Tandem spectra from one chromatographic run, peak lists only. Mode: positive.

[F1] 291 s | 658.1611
ProductMz	INTENSITY
121.1024	82
162.0460	76
216.0382	81
220.0781	73
240.0831	100
248.0623	84
271.0828	73
283.1552	84
361.2407	87
413.2434	69
424.9211	90
440.2322	73
441.2931	89
445.2440	74
473.0855	71
488.2789	74
489.8454	87
513.2001	69
607.3207	84
609.3119	89
624.2546	77
655.8901	73

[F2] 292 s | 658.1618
ProductMz	INTENSITY
193.1149	55
207.1043	50
211.1585	49
239.0050	49
288.1351	50
304.1235	57
332.1676	49
386.9710	51
393.2154	51
456.2681	50
466.1816	57
470.2674	52
476.2077	73
500.7867	55
514.1791	78
522.1190	57
522.1872	66
606.2271	100
611.8776	50
622.2870	59
623.3792	50
634.6268	53

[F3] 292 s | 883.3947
ProductMz	INTENSITY
190.1019	45
293.1485	37
310.9274	44
320.1612	42
345.1251	40
441.1630	39
449.3330	38
462.2318	100
464.2391	57
479.2284	38
513.3812	45
523.1333	37
544.2860	41
609.3209	42
745.4145	42
746.0339	53
799.2026	48
811.4667	40
838.3418	40
846.3861	51
851.4880	94
867.6288	40

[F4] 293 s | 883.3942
ProductMz	INTENSITY
147.1133	42
229.1243	44
242.1186	54
268.9539	47
335.1731	41
363.3192	47
398.1307	45
440.1701	41
444.2373	63
462.2328	100
464.2353	58
478.2503	77
505.1282	53
552.2430	45
569.2943	59
614.3257	41
668.4379	63
716.3626	51
757.7635	41
844.0428	41
852.5041	52
881.8929	41

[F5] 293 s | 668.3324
ProductMz	INTENSITY
214.0654	32
226.9520	58
241.1011	41
280.1993	38
285.1538	100
320.9960	39
323.1246	36
323.1713	42
332.2133	89
341.1812	56
346.2198	32
350.2315	69
351.2347	54
369.1794	36
428.2778	37
444.2397	43
578.3213	40
588.3167	35
622.1722	38
650.4090	69
661.2861	33
668.3326	32

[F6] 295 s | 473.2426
ProductMz	INTENSITY
149.1427	49
162.1497	49
165.1266	44
178.1325	43
183.1142	45
204.1337	100
205.1419	45
256.2290	44
257.1548	51
260.2096	59
273.1899	59
312.9763	43
349.6794	46
357.2318	57
407.2465	82
428.2495	48
434.2552	44
452.1847	56
452.2451	65
453.2531	87
459.2739	50
471.2563	57

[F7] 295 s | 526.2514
ProductMz	INTENSITY
96.0806	43
114.0907	41
119.0898	58
197.2177	42
223.1296	60
265.1584	54
272.1396	49
278.1451	68
303.1702	48
345.1948	42
361.2424	43
362.2457	56
367.1526	54
390.2270	72
479.7210	44
490.1798	49
501.7448	43
506.2608	54
509.2108	53
512.1559	46
523.2859	72
524.2529	100

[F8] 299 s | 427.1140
ProductMz	INTENSITY
117.0661	55
124.9912	48
135.0761	46
142.0749	48
144.0565	69
159.1111	45
188.0815	54
201.0868	100
221.9890	60
256.9686	46
259.2125	56
275.0842	46
298.2296	58
311.2400	50
341.3323	61
343.1963	49
343.7001	55
347.2504	46
355.1532	51
379.3417	60
383.1723	52
425.2122	56

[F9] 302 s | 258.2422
ProductMz	INTENSITY
138.0462	54
147.1184	67
149.9483	67
151.1127	63
163.0430	76
165.0256	59
165.1636	58
167.1076	68
186.1777	61
188.0857	66
189.1615	49
192.1019	53
196.9945	51
197.0978	63
197.1258	50
198.9598	50
199.0777	51
207.1677	74
219.1027	51
228.1321	55
256.2644	100
256.2986	75

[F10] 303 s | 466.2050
ProductMz	INTENSITY
137.0963	6
173.1359	6
188.8696	7
217.1745	6
237.1418	7
252.1593	6
277.1773	6
289.7149	8
316.2340	9
333.1624	6
341.6708	6
356.1386	6
427.4432	6
431.2940	10
438.1348	7
447.2148	7
450.2637	8
463.0565	6
463.2430	34
463.2946	9
464.2348	100
464.3026	15

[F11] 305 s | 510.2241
ProductMz	INTENSITY
101.0044	12
147.0678	12
203.9840	13
226.9585	13
228.0539	14
273.1343	12
315.1100	12
421.3120	14
436.2569	100
436.4415	13
437.2601	41
438.2562	68
439.2567	13
454.0786	15
471.3519	16
478.6762	13
482.2563	16
506.8660	12
507.3336	52
508.2748	54
508.3294	21
508.3674	15

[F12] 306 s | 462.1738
ProductMz	INTENSITY
131.0488	45
157.0972	48
159.1238	45
168.1173	44
172.9763	45
191.1185	44
227.0754	41
241.1356	42
266.1036	41
267.1790	45
286.0521	46
301.2267	52
328.8258	47
342.6830	46
393.0858	48
398.2547	47
423.6957	43
433.2563	54
454.2650	52
460.2172	100
460.2497	44
460.2843	46

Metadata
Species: Cyanobacteria
Mass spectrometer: maXis
Preparation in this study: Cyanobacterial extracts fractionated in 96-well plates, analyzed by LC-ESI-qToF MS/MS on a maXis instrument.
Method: LC-ESI-qToF MS/MS, maXis
Dataset: Cyanobacteria
Accession: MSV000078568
